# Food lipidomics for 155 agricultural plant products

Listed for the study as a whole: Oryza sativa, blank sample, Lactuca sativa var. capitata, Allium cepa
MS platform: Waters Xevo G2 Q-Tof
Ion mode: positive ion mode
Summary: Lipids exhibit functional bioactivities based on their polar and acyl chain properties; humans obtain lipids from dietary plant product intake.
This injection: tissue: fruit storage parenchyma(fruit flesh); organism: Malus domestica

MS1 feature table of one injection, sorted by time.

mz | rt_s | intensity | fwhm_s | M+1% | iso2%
909.745 | 456 | 2.6e2 | 1 | - | -
111.091 | 456 | 2.6e2 | 1 | - | -
896.762 | 456 | 2.4e2 | 3 | - | -
183.149 | 456 | 5.3e2 | 4 | - | -
129.105 | 456 | 3.6e2 | 2 | - | -
167.035 | 456 | 3.3e2 | 4 | - | -
911.796 | 456 | 3.3e2 | 3 | 36 | -
450.357 | 456 | 2.9e2 | 2 | - | -
767.686 | 456 | 2.8e2 | 3 | - | -
710.470 | 456 | 2.1e2 | 1 | - | -
939.570 | 457 | 2.9e2 | 3 | - | -
139.124 | 457 | 4.3e2 | 13 | - | -
672.631 | 457 | 3.9e2 | 4 | - | -
755.673 | 457 | 3.7e2 | 2 | - | -
910.770 | 457 | 3.6e2 | 2 | 77 | -
850.709 | 457 | 4.9e2 | 4 | - | -
156.138 | 457 | 2.1e2 | 6 | - | -
910.802 | 458 | 3.4e2 | 2 | - | -
151.126 | 458 | 3.1e2 | 3 | - | -
197.160 | 458 | 2.3e2 | 2 | - | -
714.502 | 458 | 2.2e2 | 1 | - | -
689.495 | 458 | 2.1e2 | 2 | - | -
301.215 | 458 | 4.2e2 | 3 | - | -
937.719 | 458 | 2.0e2 | 2 | - | -
129.101 | 458 | 5.8e2 | 1 | - | -
892.732 | 458 | 2.9e2 | 1 | - | -
782.581 | 458 | 2.6e2 | 3 | - | -
279.151 | 459 | 6.4e2 | 2 | - | -
188.963 | 459 | 5.5e2 | 2 | - | -
111.092 | 459 | 3.5e2 | 3 | - | -
155.122 | 459 | 2.8e2 | 6 | - | -
128.109 | 459 | 5.7e2 | 8 | - | -
754.665 | 459 | 3.8e2 | 3 | - | -
755.678 | 459 | 2.1e2 | 2 | - | -
149.024 | 459 | 7.1e2 | 9 | - | -
780.702 | 459 | 2.3e2 | 2 | - | -
427.374 | 460 | 4.3e2 | 11 | - | -
1054.296 | 460 | 3.0e2 | 5 | - | -
1055.314 | 460 | 4.5e2 | 4 | - | -
1056.299 | 461 | 4.6e2 | 4 | 94 | -
782.570 | 461 | 3.4e2 | 2 | - | -
996.816 | 461 | 3.3e2 | 4 | - | -
158.158 | 461 | 2.7e2 | 7 | - | -
199.170 | 461 | 2.1e2 | 5 | - | -
968.802 | 461 | 5.6e2 | 6 | - | -
910.787 | 461 | 5.0e2 | 8 | - | -
996.839 | 461 | 3.2e2 | 7 | - | -
952.805 | 461 | 3.1e2 | 5 | - | -
714.511 | 461 | 2.6e2 | 2 | - | -
983.816 | 462 | 4.4e2 | 5 | - | -
979.808 | 462 | 3.3e2 | 6 | - | -
978.819 | 462 | 2.9e2 | 6 | - | -
983.654 | 462 | 2.5e2 | 5 | - | -
834.751 | 462 | 2.1e2 | 5 | - | -
199.177 | 462 | 2.1e2 | 5 | - | -
939.797 | 463 | 4.4e2 | 5 | - | -
792.717 | 463 | 3.5e2 | 7 | - | -
985.634 | 463 | 3.4e2 | 5 | - | -
975.798 | 463 | 3.0e2 | 5 | - | -
151.127 | 463 | 3.0e2 | 7 | - | -
939.834 | 463 | 2.7e2 | 4 | - | -
170.156 | 463 | 2.2e2 | 5 | - | -
207.159 | 463 | 2.1e2 | 5 | - | -
954.796 | 463 | 2.1e2 | 6 | - | -
780.730 | 464 | 2.8e2 | 6 | - | -
783.571 | 464 | 2.2e2 | 4 | - | -
877.760 | 464 | 2.2e2 | 3 | - | -
142.122 | 464 | 2.7e2 | 12 | - | -
856.765 | 465 | 5.0e2 | 4 | - | -
129.104 | 465 | 3.6e2 | 6 | - | -
938.822 | 466 | 4.4e2 | 2 | - | -
898.782 | 466 | 5.4e2 | 4 | - | -
167.037 | 467 | 2.9e2 | 9 | - | -
171.148 | 467 | 6.4e2 | 2 | - | -
997.800 | 467 | 4.5e2 | 4 | - | -
338.343 | 467 | 2.8e2 | 8 | - | -
190.957 | 467 | 5.5e2 | 7 | - | -
758.571 | 467 | 5.3e2 | 8 | - | -
950.758 | 467 | 4.8e2 | 3 | - | -
155.120 | 467 | 4.1e2 | 6 | - | -
884.730 | 467 | 4.0e2 | 4 | - | -
822.751 | 467 | 3.2e2 | 3 | - | -
782.705 | 467 | 2.0e2 | 6 | - | -
885.671 | 468 | 5.2e2 | 4 | - | -
151.121 | 468 | 4.0e2 | 4 | - | -
858.748 | 468 | 2.6e2 | 3 | - | -
964.773 | 468 | 2.5e2 | 3 | - | -
780.704 | 469 | 7.6e2 | 6 | - | -
909.751 | 469 | 7.2e2 | 5 | 32 | -
781.718 | 469 | 6.2e2 | 4 | - | -
768.726 | 469 | 4.3e2 | 6 | - | -
937.732 | 469 | 4.0e2 | 3 | - | -
973.603 | 469 | 3.5e2 | 5 | - | -
301.227 | 469 | 2.6e2 | 4 | - | -
237.111 | 469 | 2.1e2 | 4 | - | -
996.801 | 469 | 6.3e2 | 6 | - | -
885.755 | 469 | 6.2e2 | 6 | - | -
795.511 | 469 | 4.2e2 | 6 | - | -
690.526 | 469 | 2.3e2 | 2 | - | -
920.773 | 469 | 2.2e2 | 3 | - | -
183.150 | 470 | 6.5e2 | 6 | - | -
806.730 | 470 | 3.8e2 | 2 | - | -
936.756 | 470 | 3.4e2 | 2 | - | -
845.709 | 470 | 5.9e2 | 3 | - | -
797.533 | 470 | 3.7e2 | 4 | - | -
748.669 | 470 | 2.2e2 | 4 | - | -
749.609 | 471 | 2.2e2 | 3 | - | -
251.128 | 471 | 2.0e2 | 3 | - | -
301.218 | 471 | 3.7e2 | 2 | - | -
936.793 | 471 | 3.3e2 | 2 | - | -
279.165 | 471 | 2.5e2 | 3 | - | -
147.932 | 471 | 6.5e2 | 2 | - | -
797.515 | 471 | 5.5e2 | 2 | - | -
707.630 | 471 | 5.3e2 | 4 | - | -
794.718 | 471 | 2.7e2 | 6 | - | -
156.139 | 471 | 2.2e2 | 4 | - | -
924.818 | 471 | 2.0e2 | 2 | - | -
427.381 | 471 | 4.9e2 | 2 | - | -
171.152 | 471 | 3.9e2 | 2 | 18 | -
139.119 | 471 | 2.9e2 | 3 | - | -
769.654 | 472 | 3.1e2 | 3 | - | -
909.780 | 472 | 5.4e2 | 2 | - | -
911.771 | 472 | 4.3e2 | 1 | - | -
392.294 | 472 | 3.4e2 | 4 | - | -
409.386 | 472 | 2.8e2 | 4 | - | -
808.735 | 472 | 2.7e2 | 3 | - | -
769.709 | 472 | 5.2e2 | 3 | - | -
125.109 | 472 | 4.7e2 | 2 | - | -
128.110 | 473 | 5.3e2 | 5 | - | -
137.109 | 473 | 2.3e2 | 2 | - | -
111.093 | 473 | 3.9e2 | 2 | - | -
129.102 | 473 | 2.4e2 | 4 | - | -
856.518 | 473 | 7.4e2 | 2 | - | -
147.934 | 473 | 7.0e2 | 2 | - | -
188.956 | 473 | 6.4e2 | 3 | - | -
913.777 | 473 | 2.7e2 | 2 | - | -
219.174 | 473 | 2.4e2 | 4 | - | -
782.569 | 473 | 2.1e2 | 7 | - | -
884.772 | 474 | 4.9e2 | 2 | - | -
822.768 | 474 | 4.1e2 | 2 | - | -
139.124 | 474 | 3.7e2 | 11 | - | -
708.663 | 474 | 3.4e2 | 2 | - | -
810.736 | 474 | 3.2e2 | 2 | - | -
908.768 | 474 | 2.5e2 | 2 | - | -
807.671 | 474 | 2.8e2 | 3 | - | -
714.492 | 474 | 2.6e2 | 3 | - | -
167.031 | 474 | 2.5e2 | 2 | - | -
149.023 | 474 | 7.1e2 | 3 | - | -
139.127 | 474 | 2.7e2 | 3 | - | -
758.563 | 474 | 2.6e2 | 5 | - | -
836.762 | 474 | 2.6e2 | 1 | - | -
796.741 | 474 | 2.5e2 | 6 | - | -
142.122 | 474 | 4.7e2 | 1 | - | -
338.345 | 474 | 3.3e2 | 7 | - | -
199.173 | 475 | 5.1e2 | 2 | - | -
151.124 | 475 | 5.0e2 | 2 | - | -
167.040 | 475 | 3.7e2 | 2 | - | -
129.105 | 475 | 4.5e2 | 4 | - | -
986.848 | 476 | 4.9e2 | 4 | - | -
795.730 | 476 | 3.7e2 | 2 | - | -
987.836 | 476 | 2.4e2 | 3 | - | -
149.933 | 476 | 6.5e2 | 5 | - | -
913.792 | 476 | 6.2e2 | 5 | - | -
984.849 | 476 | 4.4e2 | 9 | - | -
873.760 | 476 | 4.2e2 | 4 | - | -
944.789 | 476 | 2.9e2 | 4 | - | -
151.119 | 476 | 2.6e2 | 7 | - | -
875.698 | 477 | 4.5e2 | 5 | - | -
923.805 | 477 | 3.4e2 | 5 | - | -
158.157 | 477 | 2.4e2 | 9 | - | -
207.164 | 477 | 2.4e2 | 8 | - | -
969.803 | 477 | 2.2e2 | 7 | - | -
998.835 | 478 | 5.2e2 | 6 | - | -
1010.837 | 478 | 3.4e2 | 7 | - | -
972.836 | 478 | 2.2e2 | 4 | - | -
965.752 | 479 | 6.3e2 | 6 | - | -
927.825 | 479 | 4.4e2 | 5 | - | -
879.732 | 479 | 3.7e2 | 5 | 45 | -
987.657 | 479 | 3.5e2 | 7 | - | -
392.297 | 479 | 3.5e2 | 5 | - | -
975.780 | 479 | 3.5e2 | 7 | - | -
972.799 | 479 | 2.6e2 | 6 | - | -
919.714 | 480 | 4.7e2 | 7 | 54 | -
795.719 | 480 | 4.2e2 | 5 | - | -
155.119 | 480 | 3.4e2 | 8 | - | -
897.967 | 480 | 2.8e2 | 5 | - | -
886.759 | 480 | 2.0e2 | 5 | - | -
188.963 | 481 | 7.6e2 | 5 | - | -
859.758 | 481 | 5.2e2 | 5 | - | -
836.753 | 482 | 3.5e2 | 5 | - | -
114.093 | 482 | 3.2e2 | 8 | - | -
128.109 | 482 | 5.1e2 | 4 | - | -
783.731 | 482 | 4.3e2 | 8 | - | -
167.034 | 482 | 3.7e2 | 8 | - | -
158.155 | 482 | 2.8e2 | 7 | - | -
207.156 | 483 | 2.5e2 | 8 | - | -
822.743 | 483 | 2.5e2 | 4 | - | -
142.119 | 483 | 2.4e2 | 7 | - | -
688.484 | 483 | 2.3e2 | 11 | - | -
923.771 | 483 | 5.8e2 | 9 | - | -
